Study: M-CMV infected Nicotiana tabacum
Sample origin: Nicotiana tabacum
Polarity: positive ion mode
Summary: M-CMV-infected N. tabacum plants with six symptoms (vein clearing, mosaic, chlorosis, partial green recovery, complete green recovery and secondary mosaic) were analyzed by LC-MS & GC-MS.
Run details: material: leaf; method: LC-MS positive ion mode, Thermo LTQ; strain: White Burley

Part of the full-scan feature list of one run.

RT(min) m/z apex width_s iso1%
4.94 793.4 9.8e3 4 -
4.94 620.5 9.3e3 8 -
4.94 762.7 3.3e4 3 56
4.94 880.0 2.3e4 3 33
4.94 386.5 2.2e4 2 -
4.94 642.6 1.3e4 2 -
4.94 538.3 1.2e4 11 -
4.94 518.2 1.1e4 3 -
4.95 313.2 5.1e4 2 35
4.95 213.1 3.3e4 3 -
4.95 881.9 2.0e4 6 -
4.95 451.4 2.0e4 2 -
4.95 823.1 1.8e4 2 -
4.95 308.3 1.8e4 3 -
4.95 961.0 1.8e4 2 -
4.95 381.3 1.4e4 4 -
4.95 420.2 1.4e4 3 -
4.95 423.4 1.3e4 6 -
4.95 417.4 1.3e4 5 -
4.95 729.4 1.3e4 3 -
4.95 416.3 1.2e4 3 -
4.95 773.6 1.0e4 5 -
4.95 477.5 1.0e4 6 -
4.95 419.3 9.8e3 8 -
4.95 511.3 9.3e3 6 -
4.95 501.4 8.7e3 5 -
4.96 450.3 3.2e4 3 -
4.96 375.4 2.7e4 4 -
4.96 588.3 2.3e4 3 47
4.96 369.6 2.3e4 3 -
4.96 455.4 2.2e4 2 -
4.96 449.3 1.9e4 2 -
4.96 602.3 1.9e4 2 47
4.96 888.5 1.8e4 2 49
4.96 731.0 1.7e4 3 -
4.96 562.7 1.6e4 4 -
4.96 878.7 1.5e4 3 -
4.96 385.4 1.3e4 3 -
4.96 270.3 1.3e4 18 -
4.96 439.3 1.3e4 3 -
4.96 452.3 1.2e4 2 -
4.96 453.3 1.2e4 5 -
4.96 519.4 1.0e4 9 -
4.96 371.3 5.1e4 2 -
4.96 247.3 3.9e4 2 -
4.96 734.1 3.4e4 2 -
4.96 739.7 2.5e4 3 -
4.96 686.4 1.9e4 2 -
4.96 691.5 1.6e4 3 -
4.96 555.5 1.4e4 2 -
4.97 277.3 3.2e4 2 -
4.97 368.3 2.8e4 2 -
4.97 373.2 2.1e4 6 -
4.97 866.3 1.9e4 4 -
4.97 275.4 1.7e4 3 -
4.97 390.1 1.3e4 5 -
4.97 934.8 1.1e4 2 -
4.98 547.5 4.3e4 2 28
4.98 542.2 2.5e4 2 -
4.98 617.5 2.2e4 3 -
4.98 996.4 1.9e4 4 40
4.98 982.0 1.9e4 4 -
4.98 248.3 1.7e4 2 -
4.98 525.5 1.7e4 1 -
4.98 401.4 1.6e4 2 -
4.98 600.7 1.5e4 6 -
4.98 543.5 1.3e4 3 -
4.98 402.4 1.1e4 3 -
4.98 521.3 9.8e3 7 -
4.99 242.4 2.3e4 2 -
4.99 309.3 2.3e4 16 -
4.99 443.4 1.7e4 4 43
4.99 612.2 1.6e4 6 55
4.99 569.5 1.5e4 2 44
4.99 579.3 1.0e4 11 -
4.99 582.5 9.4e3 3 -
4.99 464.3 9.2e3 9 -
4.99 564.3 9.2e3 7 -
4.99 665.6 9.0e3 9 -
4.99 343.4 4.4e4 3 -
4.99 599.5 2.3e4 5 -
4.99 575.3 8.5e3 2 -
5.00 235.2 3.6e4 2 -
5.00 86.3 3.6e4 4 -
5.00 342.3 2.3e4 2 -
5.00 193.2 1.3e4 16 -
5.00 238.3 9.7e3 4 -
5.01 995.9 1.9e4 3 -
5.01 633.4 1.4e4 3 -
5.01 852.1 1.4e4 4 -
5.01 908.4 1.1e4 6 -
5.01 604.6 1.0e4 8 -
5.02 331.4 5.3e4 2 -
5.02 611.4 2.0e4 5 -
5.02 505.3 1.1e4 10 -
5.02 652.5 9.5e3 8 -
5.02 667.6 8.8e3 4 -
5.02 322.2 3.0e4 3 -
5.02 266.1 2.6e4 3 -
5.02 993.4 2.0e4 2 -
